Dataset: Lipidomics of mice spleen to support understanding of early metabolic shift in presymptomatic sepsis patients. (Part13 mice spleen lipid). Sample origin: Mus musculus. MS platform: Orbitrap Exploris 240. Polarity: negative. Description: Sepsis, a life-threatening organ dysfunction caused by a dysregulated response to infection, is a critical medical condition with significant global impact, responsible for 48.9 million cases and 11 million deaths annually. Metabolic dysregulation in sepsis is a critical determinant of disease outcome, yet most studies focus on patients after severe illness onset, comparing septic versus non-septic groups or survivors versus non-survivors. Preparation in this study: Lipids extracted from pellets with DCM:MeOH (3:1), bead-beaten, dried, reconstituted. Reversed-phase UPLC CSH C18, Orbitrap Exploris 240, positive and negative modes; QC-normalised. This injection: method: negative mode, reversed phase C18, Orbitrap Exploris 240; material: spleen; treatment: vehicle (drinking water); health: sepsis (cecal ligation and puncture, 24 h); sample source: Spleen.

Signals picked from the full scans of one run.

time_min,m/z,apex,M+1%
13.40,227.493,1.9e5,-
13.40,1161.138,1.8e5,102
13.40,846.605,1.8e5,-
13.40,1101.159,1.6e5,-
13.41,1160.055,1.1e6,74
13.41,1121.207,7.5e5,47
13.41,953.124,7.0e5,84
13.41,1170.083,4.0e5,-
13.41,1237.146,3.8e5,-
13.41,1097.160,3.8e5,78
13.41,1150.026,3.7e5,99
13.41,1250.105,3.7e5,55
13.41,1131.135,2.9e5,-
13.41,1140.076,2.2e5,-
13.41,1240.076,1.9e5,112
13.41,343.995,1.8e5,-
13.42,802.575,1.3e6,64
13.42,846.562,9.0e5,54
13.42,1181.206,6.0e5,-
13.42,1152.024,4.8e5,79
13.42,908.532,4.3e5,-
13.42,914.549,4.0e5,41
13.42,828.590,3.1e5,-
13.42,860.599,2.2e5,-
13.43,1019.221,9.9e5,91
13.43,957.228,3.5e5,-
13.43,941.205,3.2e5,-
13.43,843.659,2.7e5,-
13.43,808.586,2.0e5,-
13.43,833.190,2.0e5,-
13.43,870.561,1.7e5,-
13.44,1214.156,4.0e5,-
13.44,508.876,1.8e5,-
13.46,995.259,1.1e6,77
13.47,818.627,4.3e5,-
13.47,1178.777,3.9e5,72
13.47,910.652,3.2e5,77
13.47,1064.248,1.7e5,-
13.48,1024.177,8.8e5,-
13.48,692.339,5.8e5,-
13.49,1242.076,2.8e5,-
13.49,1191.161,1.8e5,-
13.50,1154.188,1.3e6,77
13.50,1033.185,1.3e6,83
13.50,1152.189,1.1e6,-
13.50,1110.118,9.2e5,105
13.50,807.102,8.2e5,-
13.50,702.544,4.7e5,-
13.50,1217.136,4.5e5,73
13.50,1205.099,4.3e5,116
13.50,1125.174,3.9e5,79
13.50,973.188,3.7e5,-
13.50,1186.177,3.4e5,88
13.50,1204.099,3.3e5,-
13.50,1116.142,3.1e5,76
13.50,1138.080,2.4e5,-
13.50,1305.206,1.9e5,-
13.50,1099.101,1.7e5,-
13.50,446.905,1.7e5,-
13.51,1037.197,8.4e5,98
13.51,1057.091,5.6e5,56
13.51,882.138,3.0e5,-
13.51,1103.162,3.0e5,-
13.51,1055.091,2.9e5,105
13.51,1244.074,2.7e5,-
13.51,576.863,1.5e5,-
13.52,1265.229,4.5e5,96
13.52,1214.148,4.4e5,-
13.53,868.643,4.4e5,59
13.53,894.659,3.4e5,-
13.53,848.577,2.1e5,-
13.53,1381.219,2.1e5,-
13.54,833.189,1.0e6,63
13.54,1040.121,1.0e6,78
13.54,1032.091,9.4e5,-
13.54,964.213,6.2e5,-
13.54,1030.096,4.9e5,101
13.54,1044.118,4.3e5,-
13.54,461.116,3.3e5,-
13.55,1050.152,3.2e5,-
13.55,796.547,3.0e5,-
13.56,1120.141,1.0e6,87
13.56,1119.143,5.9e5,-
13.56,1279.099,4.4e5,-
13.56,1158.174,3.9e5,-
13.57,921.150,6.9e5,-
13.57,1128.175,6.6e5,73
13.57,949.162,6.2e5,86
13.57,1040.205,5.8e5,50
13.59,922.150,7.4e5,85
13.59,935.202,3.4e5,-
13.60,1253.148,9.9e5,-
13.60,1221.185,5.6e5,-
13.61,804.590,1.1e6,55
13.61,1071.167,1.1e6,75
13.61,203.074,1.0e6,-
13.61,987.632,6.8e5,51
13.61,1301.167,6.8e5,71
13.61,915.632,6.7e5,-
13.61,1055.620,5.1e5,97
13.61,1193.099,3.8e5,-
13.62,877.214,9.2e5,86
13.62,993.649,8.5e5,69
13.62,847.646,8.2e5,47
13.62,1223.181,6.9e5,54
13.62,1176.110,6.0e5,-
13.62,1288.277,4.5e5,-
13.62,1061.638,3.8e5,-
13.62,567.088,3.7e5,-
13.63,822.601,6.6e5,68
13.63,1016.725,6.3e5,-
13.63,1159.164,6.2e5,89
13.63,1132.135,5.1e5,95
13.63,201.071,4.0e5,-
13.63,1300.168,3.7e5,-
13.63,942.651,2.7e5,-
13.65,861.183,1.3e6,79
13.65,899.646,8.1e5,54
13.65,936.113,4.8e5,76
13.65,834.623,4.1e5,-
13.65,889.195,3.7e5,87
13.65,789.146,2.7e5,-
13.65,1277.201,2.7e5,-
13.65,790.144,2.6e5,-
13.66,1255.147,7.5e5,95
13.66,860.638,6.2e5,47
13.66,1266.167,6.2e5,-
13.66,1009.130,5.3e5,79
13.66,1252.149,4.9e5,-
13.66,849.110,2.4e5,-
13.67,730.575,6.0e5,-
13.67,1185.194,2.2e5,-
13.67,657.512,2.1e5,-
13.68,1159.238,9.1e5,94
13.68,1227.224,2.7e5,112
13.70,1181.195,5.3e5,67
13.70,221.025,3.2e5,-
13.70,1214.156,2.6e5,107
13.70,1130.265,1.6e5,-
13.70,256.955,1.5e5,-
13.71,1278.100,1.3e6,114
13.71,1277.099,1.1e6,-
13.71,1211.156,2.6e5,88
13.71,1258.145,2.5e5,-
13.71,1239.164,2.5e5,92
13.71,1326.108,1.9e5,-
13.71,1388.167,1.4e5,-
13.71,1441.187,1.4e5,98
13.72,780.591,8.1e5,44
13.72,754.575,4.0e5,46
13.72,1293.167,2.9e5,57
13.72,299.002,1.7e5,-
13.72,210.950,1.5e5,-
13.72,844.606,1.5e5,-
13.73,886.653,3.3e5,-
13.73,1216.152,1.8e5,-
13.74,936.669,4.3e5,58
13.74,769.622,2.1e5,56
13.74,806.606,1.4e5,-
13.75,1065.222,7.8e5,97
13.75,1076.117,5.2e5,88
13.75,1206.060,5.1e5,102
13.75,1074.112,4.1e5,85
13.75,1205.058,4.0e5,-
13.75,1084.149,4.0e5,-
13.75,1296.110,3.8e5,72
13.75,1295.108,2.5e5,-
13.75,1382.217,2.2e5,-
13.75,1251.066,2.1e5,121
13.75,1068.084,2.0e5,-
13.75,1066.088,1.7e5,-
13.75,1330.201,1.6e5,-
13.75,1057.246,1.5e5,-
13.76,964.211,5.0e5,-
13.76,1430.119,4.2e5,70
13.76,235.926,3.1e5,-
13.76,1427.119,3.0e5,136
13.76,1189.229,3.0e5,-
13.76,1085.218,2.2e5,102
13.76,1337.066,1.6e5,121
13.76,1250.110,1.5e5,-
13.77,1042.121,9.1e5,74
13.77,1040.123,7.8e5,78
13.77,978.231,6.8e5,62
13.77,1050.150,5.8e5,83
13.77,1024.208,5.5e5,-
13.77,977.231,5.3e5,-
13.77,1071.167,4.4e5,-
13.77,1032.091,4.4e5,68
13.77,662.110,3.1e5,56
13.77,1030.093,2.9e5,69
13.77,910.653,2.2e5,-
13.77,1195.098,1.8e5,-
13.78,1155.187,1.0e6,66
13.78,521.083,7.0e5,47
13.78,861.183,5.5e5,81
13.78,1181.207,5.2e5,-
13.78,1031.158,4.1e5,-
13.78,661.110,4.0e5,-
13.78,1223.125,3.7e5,-
13.78,1392.002,3.5e5,-
13.78,1191.096,3.0e5,105
13.78,715.573,2.0e5,-
13.78,1204.100,1.7e5,-
13.79,1193.098,4.1e5,-
13.79,1389.004,3.1e5,111
13.79,1185.193,1.6e5,97
13.79,1393.998,1.5e5,-
13.80,949.163,1.2e6,83
13.80,878.126,3.8e5,-
13.80,877.126,3.6e5,-
13.80,1075.188,2.8e5,107
13.80,1174.110,2.4e5,88
13.80,880.122,2.3e5,-
13.80,1104.199,1.6e5,-
13.81,1040.215,9.0e5,89
13.81,1077.188,3.3e5,85
13.81,1323.105,3.2e5,113
13.81,1176.105,2.7e5,69
13.81,756.591,2.4e5,-
13.81,219.846,1.7e5,-
13.83,1039.215,8.0e5,-
13.83,664.588,7.6e5,-
13.83,772.585,3.4e5,55
13.83,655.563,3.3e5,57
13.83,628.544,3.1e5,37
13.83,654.560,2.6e5,-
13.83,912.672,2.3e5,62
13.83,1283.110,1.5e5,-
13.84,638.573,1.0e6,47
13.84,1069.278,1.5e5,86
13.85,1172.237,1.3e6,52
13.85,1101.254,7.7e5,102
13.85,567.088,6.3e5,54
13.85,990.646,6.1e5,59
13.85,803.105,5.4e5,82
13.85,1379.107,4.3e5,123
13.85,927.677,3.8e5,49
13.85,895.154,3.7e5,-
13.85,893.155,3.7e5,-
13.85,1012.201,3.5e5,-
13.85,1161.152,3.4e5,-
13.85,1391.003,2.9e5,-
13.85,808.663,2.4e5,-
13.85,1103.179,2.2e5,-
13.85,1125.209,2.0e5,104
13.85,938.632,1.8e5,-
13.85,1320.143,1.8e5,74
13.85,1388.002,1.7e5,-
13.85,1398.031,1.6e5,111
13.85,706.559,1.6e5,-
13.85,1144.129,1.4e5,-
13.85,1052.616,1.4e5,-
13.85,906.633,1.4e5,-
13.86,871.661,1.1e6,63
13.86,1146.092,9.4e5,109
13.86,1145.093,8.0e5,-
13.86,461.116,8.0e5,37
13.86,1121.238,7.1e5,53
13.86,1009.130,3.7e5,95
13.86,1114.228,3.2e5,-
13.86,1056.047,2.8e5,93
13.86,984.630,2.7e5,52
13.86,912.624,2.6e5,70
13.86,1194.096,2.6e5,-
13.86,953.589,2.6e5,50
13.86,798.601,2.5e5,-
13.86,867.650,2.4e5,-
13.86,939.644,2.0e5,-
13.86,1058.634,1.9e5,-
13.86,493.242,1.8e5,-
13.86,1474.124,1.5e5,96
13.86,1415.157,1.5e5,-
13.87,896.643,8.1e5,45
13.87,1268.226,7.3e5,-
13.87,1247.219,6.6e5,122
13.87,527.447,4.9e5,39
13.87,1429.116,4.4e5,-
13.87,1161.223,4.0e5,111
13.87,1379.219,2.7e5,106
13.87,1280.294,1.6e5,-
13.88,818.628,9.3e5,49
13.88,1263.138,8.2e5,102
13.88,833.674,3.4e5,51
13.88,1329.196,2.5e5,-
13.88,964.630,2.4e5,44
13.88,1383.873,2.1e5,64
13.88,1432.126,1.9e5,79
13.88,1442.187,1.5e5,-
13.89,758.591,8.5e5,-
13.89,1303.212,2.4e5,94
13.89,848.615,2.1e5,-
13.89,1383.215,1.7e5,-
13.90,1372.154,2.1e5,-
13.90,804.583,1.8e5,-
13.90,297.153,1.7e5,-
13.91,1338.195,1.3e6,-
13.91,806.606,4.7e5,47
13.92,1326.177,1.2e6,115
13.92,1336.196,8.3e5,115
13.92,1011.200,8.1e5,-
13.92,1340.191,7.3e5,81
13.92,894.157,3.4e5,76
13.92,1361.195,2.3e5,-
13.94,1037.235,1.3e6,77
13.94,664.588,1.2e6,49
13.94,1012.200,9.7e5,101
13.94,203.074,7.8e5,-
13.94,791.143,6.9e5,-
13.94,1346.223,6.9e5,104
13.94,936.112,6.1e5,70
13.94,804.107,4.9e5,75
13.94,877.206,4.4e5,-
13.94,744.095,4.4e5,-
13.94,1386.169,4.4e5,-
13.94,1072.169,4.3e5,-
13.94,1351.177,3.5e5,-
13.94,1361.291,3.3e5,-
13.94,508.875,2.9e5,-
13.94,440.889,2.5e5,-
13.95,951.232,1.3e6,94
13.95,1273.303,1.1e6,97
13.95,298.047,9.8e5,-
13.95,1103.252,9.2e5,67
13.95,1249.498,8.7e5,-
13.95,299.044,8.7e5,-
13.95,1026.250,8.4e5,80
13.95,1101.260,7.0e5,106
13.95,1261.285,6.3e5,68
13.95,935.112,5.0e5,-
13.95,1375.186,4.5e5,80
13.95,803.105,4.4e5,-
13.95,201.071,4.4e5,-
13.95,878.213,4.2e5,-
13.95,1260.288,4.1e5,-
13.95,1373.183,3.7e5,84
13.95,1183.197,3.4e5,-
13.95,227.493,2.4e5,-
13.96,845.675,1.3e6,58
13.96,1339.193,1.1e6,-
13.96,1325.194,4.4e5,-
13.96,1388.169,3.9e5,-
13.96,1333.161,3.6e5,-
13.97,1353.184,4.2e5,-
13.97,913.662,4.1e5,-
13.97,1163.161,3.2e5,-
13.97,1156.183,2.6e5,-
13.98,671.099,5.0e5,45
13.98,311.169,4.5e5,-
13.98,1149.096,2.6e5,-
13.98,1379.220,2.2e5,-
13.99,1183.268,9.0e5,108
13.99,1205.068,2.3e5,-
13.99,1313.182,2.2e5,-
13.99,1112.308,1.9e5,-
14.00,1194.159,7.5e5,77
14.00,1193.160,4.7e5,-
14.00,1192.160,3.6e5,-
14.00,1202.192,3.0e5,-
14.00,1184.130,2.7e5,66
14.00,1324.107,2.4e5,106
14.01,1303.211,2.5e5,79
14.02,806.606,3.4e5,60
14.02,1380.223,1.9e5,-
14.02,1366.142,1.8e5,-
14.02,1131.133,1.8e5,105
14.03,995.077,5.6e5,89
14.03,820.643,1.7e5,-
14.03,1042.227,1.7e5,-
14.03,1328.036,1.7e5,101
14.03,1081.242,1.5e5,90
14.03,1164.159,1.5e5,-
14.04,1126.209,8.7e5,88
14.04,1144.134,8.4e5,102
14.04,1125.208,7.4e5,-
14.04,1121.242,7.3e5,59
14.04,1233.261,3.5e5,90
14.04,1330.039,3.3e5,92
14.04,804.106,3.1e5,-
14.04,1320.149,2.3e5,120
14.04,972.191,2.2e5,-
14.04,1338.066,1.7e5,84
14.04,1063.241,1.7e5,-
14.05,1154.164,1.1e6,100
14.05,1146.135,1.0e6,74
14.05,748.135,4.7e5,-
14.05,1114.228,4.3e5,-
14.05,846.659,2.9e5,48
14.05,637.589,2.3e5,54
14.05,1302.209,1.8e5,-
14.05,238.932,1.4e5,-
14.07,1207.259,1.3e6,77
14.07,856.687,2.8e5,-
14.07,1182.111,1.4e5,-
14.08,1205.262,1.1e6,-
14.10,720.371,4.2e5,27
14.10,1432.134,1.9e5,-
14.10,219.845,1.6e5,-
14.10,1484.141,1.6e5,-
14.10,710.630,1.4e5,59
